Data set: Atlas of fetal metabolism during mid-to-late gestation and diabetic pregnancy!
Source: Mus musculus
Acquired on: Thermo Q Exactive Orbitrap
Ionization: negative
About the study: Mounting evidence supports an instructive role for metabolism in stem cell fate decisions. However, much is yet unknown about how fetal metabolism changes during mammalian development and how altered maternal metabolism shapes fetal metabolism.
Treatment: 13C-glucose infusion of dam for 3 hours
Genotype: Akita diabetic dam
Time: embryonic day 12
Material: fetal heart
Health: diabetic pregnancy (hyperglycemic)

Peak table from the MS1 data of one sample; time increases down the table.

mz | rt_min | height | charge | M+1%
198.9488 | 14.56 | 1.2e4 | - | -
90.9701 | 14.62 | 2.9e5 | - | -
250.9476 | 14.62 | 1.7e5 | - | -
134.9600 | 14.62 | 6.2e4 | - | -
148.9608 | 14.62 | 4.0e4 | - | -
280.9047 | 14.62 | 3.3e4 | - | -
158.9751 | 14.62 | 2.9e4 | - | -
388.8537 | 14.62 | 1.2e4 | - | -
182.9384 | 14.68 | 7.6e4 | - | -
184.9361 | 14.68 | 2.4e4 | - | -
164.9385 | 14.68 | 1.3e4 | - | -
410.8354 | 14.68 | 1.1e4 | - | -
154.9713 | 14.68 | 1.1e4 | - | -
398.8240 | 14.74 | 8.4e4 | - | -
420.8060 | 14.74 | 1.6e4 | - | -
156.9478 | 14.74 | 1.3e4 | - | -
172.9695 | 14.80 | 1.5e5 | - | -
314.8862 | 14.80 | 6.2e4 | - | -
392.8634 | 14.80 | 2.1e4 | - | -
209.8927 | 14.80 | 1.9e4 | - | -
251.9470 | 14.80 | 1.8e4 | - | -
198.9082 | 14.80 | 1.6e4 | - | -
255.9185 | 14.80 | 1.6e4 | - | -
356.8673 | 14.80 | 1.3e4 | - | -
156.9421 | 14.86 | 2.9e5 | - | -
254.9190 | 14.86 | 1.1e5 | - | -
256.8904 | 14.86 | 3.6e4 | - | -
168.9603 | 14.86 | 2.9e4 | - | -
414.8451 | 14.86 | 1.7e4 | - | -
94.9894 | 14.86 | 1.5e4 | - | -
142.9950 | 14.86 | 1.1e4 | - | -
140.9645 | 14.92 | 1.4e5 | 1 | 16
250.0365 | 14.92 | 8.3e4 | - | -
182.9959 | 14.92 | 3.5e4 | - | -
234.9322 | 14.92 | 1.7e4 | - | -
322.8621 | 14.92 | 1.6e4 | - | -
270.8930 | 14.92 | 1.1e4 | - | -
184.9942 | 14.92 | 1.1e4 | - | -
354.8787 | 14.98 | 4.1e4 | - | -
376.8605 | 14.98 | 3.1e4 | - | -
